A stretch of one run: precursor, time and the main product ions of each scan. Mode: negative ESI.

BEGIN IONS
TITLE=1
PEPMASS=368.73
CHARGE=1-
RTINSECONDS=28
230.81 34
220.83 20
184.82 60
182.83 100
180.83 19
165.89 46
163.90 71
132.93 7
126.90 7
END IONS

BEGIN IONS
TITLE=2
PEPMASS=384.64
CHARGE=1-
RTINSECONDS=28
288.73 4
286.73 12
284.73 5
184.82 53
182.83 100
180.83 57
165.89 3
163.90 4
141.02 8
126.91 2
END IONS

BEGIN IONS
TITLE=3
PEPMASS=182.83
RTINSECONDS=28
182.83 100
146.17 3
END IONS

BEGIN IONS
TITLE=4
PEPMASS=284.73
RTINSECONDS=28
184.82 8
182.83 100
180.83 53
172.84 3
126.91 2
END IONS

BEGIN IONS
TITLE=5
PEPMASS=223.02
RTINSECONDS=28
141.02 100
126.90 39
END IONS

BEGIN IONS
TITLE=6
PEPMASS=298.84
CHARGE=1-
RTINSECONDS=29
217.01 2
216.83 12
214.83 3
182.83 12
180.83 3
174.99 3
174.84 9
172.84 100
170.85 14
163.91 2
163.90 13
162.92 11
160.92 10
126.90 13
END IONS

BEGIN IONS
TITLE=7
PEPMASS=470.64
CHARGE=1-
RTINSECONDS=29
322.74 9
264.82 6
230.81 22
230.80 5
228.81 14
218.83 8
216.83 7
184.87 5
184.82 46
182.83 100
180.83 20
172.84 9
163.90 19
143.99 8
141.02 87
140.99 5
126.90 32
111.34 4
END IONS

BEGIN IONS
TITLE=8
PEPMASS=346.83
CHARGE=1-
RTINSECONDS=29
346.77 3
264.82 8
230.81 8
222.84 5
221.84 3
220.83 57
219.87 5
218.83 18
211.88 11
208.91 17
204.89 5
184.83 7
182.82 53
180.83 6
163.89 11
145.91 5
142.91 11
126.90 100
END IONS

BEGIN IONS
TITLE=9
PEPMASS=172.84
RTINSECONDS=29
173.18 1
172.84 100
129.48 1
128.89 73
END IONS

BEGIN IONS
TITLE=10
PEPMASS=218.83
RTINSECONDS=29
218.83 1
174.84 100
173.85 2
172.84 3
126.91 24
END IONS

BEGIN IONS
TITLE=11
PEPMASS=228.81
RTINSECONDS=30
228.81 24
126.91 100
END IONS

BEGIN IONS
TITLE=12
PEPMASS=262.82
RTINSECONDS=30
220.83 7
218.83 50
126.91 100
END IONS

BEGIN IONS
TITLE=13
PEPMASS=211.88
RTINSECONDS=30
126.91 100
END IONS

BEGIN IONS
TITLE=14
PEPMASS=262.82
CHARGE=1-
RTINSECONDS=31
220.83 6
218.83 48
126.91 100
END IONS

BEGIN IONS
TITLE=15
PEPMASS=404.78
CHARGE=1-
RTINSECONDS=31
404.78 88
312.84 8
310.84 65
308.84 22
280.83 8
266.85 8
266.82 8
264.85 7
219.98 6
218.83 15
216.83 16
184.82 18
182.83 25
180.83 7
174.84 20
172.84 27
170.85 6
165.89 21
163.90 9
126.91 100
118.91 6
END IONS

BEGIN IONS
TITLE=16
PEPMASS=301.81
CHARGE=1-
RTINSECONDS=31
243.06 6
218.83 16
216.83 11
184.82 15
182.83 13
180.83 6
177.00 5
175.84 7
174.84 100
172.84 32
165.90 24
163.90 11
162.92 11
130.89 4
126.91 59
120.91 7
118.91 5
END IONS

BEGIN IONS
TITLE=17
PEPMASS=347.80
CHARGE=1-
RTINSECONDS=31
304.81 1
286.73 2
268.83 1
265.82 1
264.82 6
262.82 1
230.81 2
224.84 4
222.84 3
220.83 32
219.87 1
218.83 4
211.88 1
210.89 2
208.91 1
184.82 4
182.82 18
180.83 2
180.82 1
172.84 2
163.89 1
144.91 3
142.91 3
126.91 100
END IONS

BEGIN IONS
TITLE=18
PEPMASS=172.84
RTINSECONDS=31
173.09 2
172.84 100
129.90 2
129.38 1
129.25 1
129.03 2
128.89 49
END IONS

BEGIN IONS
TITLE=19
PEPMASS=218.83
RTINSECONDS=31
175.84 1
174.84 100
173.85 2
172.84 3
126.91 31
END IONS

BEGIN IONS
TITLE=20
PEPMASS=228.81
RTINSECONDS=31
228.81 19
126.91 100
END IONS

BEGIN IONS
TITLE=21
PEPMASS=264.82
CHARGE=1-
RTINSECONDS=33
220.83 59
126.91 100
END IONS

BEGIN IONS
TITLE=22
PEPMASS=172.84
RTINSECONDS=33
172.84 100
128.89 54
END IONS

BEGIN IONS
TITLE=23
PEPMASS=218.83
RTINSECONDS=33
218.83 2
174.88 2
174.84 100
173.85 2
172.84 3
126.91 29
END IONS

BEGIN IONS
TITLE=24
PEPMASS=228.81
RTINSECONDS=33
228.81 16
126.91 100
END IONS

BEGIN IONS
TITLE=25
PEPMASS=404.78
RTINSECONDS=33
404.78 52
311.84 16
310.84 32
308.84 11
308.83 15
280.83 12
240.97 12
218.83 20
189.00 16
184.82 32
182.82 35
180.83 11
165.89 21
163.90 15
139.02 12
126.90 100
END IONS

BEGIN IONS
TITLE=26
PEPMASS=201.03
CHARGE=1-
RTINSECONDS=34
118.91 100
END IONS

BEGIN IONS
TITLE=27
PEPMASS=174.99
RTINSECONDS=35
174.84 100
132.98 48
130.89 80
126.91 41
END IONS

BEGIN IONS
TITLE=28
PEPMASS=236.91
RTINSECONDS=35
154.89 100
END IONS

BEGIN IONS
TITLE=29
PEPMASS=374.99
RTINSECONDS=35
236.91 8
230.81 9
218.01 15
217.00 100
216.83 13
216.80 13
182.83 8
177.87 8
174.99 13
173.02 19
126.91 31
END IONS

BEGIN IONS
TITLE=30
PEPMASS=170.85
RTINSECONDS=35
170.85 88
126.90 100
END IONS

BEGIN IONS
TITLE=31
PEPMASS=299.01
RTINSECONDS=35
218.83 3
218.01 7
217.00 100
216.83 4
182.83 7
174.99 17
174.84 3
173.01 23
172.84 20
170.84 3
160.93 3
126.90 14
END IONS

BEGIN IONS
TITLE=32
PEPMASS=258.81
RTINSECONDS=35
176.99 100
END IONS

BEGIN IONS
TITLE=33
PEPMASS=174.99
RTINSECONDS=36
174.84 100
130.89 61
END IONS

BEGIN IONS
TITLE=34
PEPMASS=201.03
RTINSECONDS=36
174.99 78
158.04 100
157.04 76
END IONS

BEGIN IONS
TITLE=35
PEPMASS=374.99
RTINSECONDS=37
218.00 10
217.00 100
174.99 11
174.99 9
126.91 20
END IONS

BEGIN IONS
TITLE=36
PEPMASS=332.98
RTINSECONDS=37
332.98 39
228.81 42
217.00 100
END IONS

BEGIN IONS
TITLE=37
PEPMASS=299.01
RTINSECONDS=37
217.00 100
216.83 5
174.99 13
173.84 5
173.01 45
172.84 26
170.85 5
162.92 4
126.90 11
END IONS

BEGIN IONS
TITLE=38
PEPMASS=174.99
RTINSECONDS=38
174.84 100
130.89 66
END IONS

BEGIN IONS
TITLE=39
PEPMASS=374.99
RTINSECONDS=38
219.90 8
217.00 100
174.99 22
173.01 9
126.91 18
END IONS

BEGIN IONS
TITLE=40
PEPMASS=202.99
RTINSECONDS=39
174.99 100
132.98 63
115.01 52
END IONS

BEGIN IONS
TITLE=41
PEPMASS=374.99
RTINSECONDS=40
294.84 12
258.81 9
217.00 100
174.99 11
174.02 11
173.01 17
140.68 14
126.91 18
END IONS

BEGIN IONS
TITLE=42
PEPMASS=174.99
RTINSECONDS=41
132.98 51
114.97 100
END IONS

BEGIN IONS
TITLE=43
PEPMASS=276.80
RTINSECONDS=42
276.80 60
126.91 100
END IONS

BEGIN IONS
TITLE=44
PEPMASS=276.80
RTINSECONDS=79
276.80 41
174.99 4
126.91 100
END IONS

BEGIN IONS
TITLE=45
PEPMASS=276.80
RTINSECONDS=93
276.80 62
126.91 100
END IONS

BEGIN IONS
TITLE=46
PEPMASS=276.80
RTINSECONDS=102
276.80 67
126.90 100
END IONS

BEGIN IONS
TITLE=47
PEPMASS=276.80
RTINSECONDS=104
276.80 46
126.91 100
END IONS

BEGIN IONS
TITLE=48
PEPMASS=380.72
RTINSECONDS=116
380.72 16
126.91 100
END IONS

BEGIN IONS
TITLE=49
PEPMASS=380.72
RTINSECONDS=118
380.72 8
380.71 9
126.90 100
END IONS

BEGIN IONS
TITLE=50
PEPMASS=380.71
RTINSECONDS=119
380.72 9
126.91 100
END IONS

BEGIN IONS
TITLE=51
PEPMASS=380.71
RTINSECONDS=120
380.82 3
380.71 16
126.90 100
END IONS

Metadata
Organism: Asparagopsis taxiformis
MS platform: Bruker timsTOF
This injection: material: gametophyte thalli; sampling year: 2023; time: Summer; month: 6; chromatography: Reversed phase; Phenomenex Kinetex C18 (50 x 2.1mm,1.7um)
Study: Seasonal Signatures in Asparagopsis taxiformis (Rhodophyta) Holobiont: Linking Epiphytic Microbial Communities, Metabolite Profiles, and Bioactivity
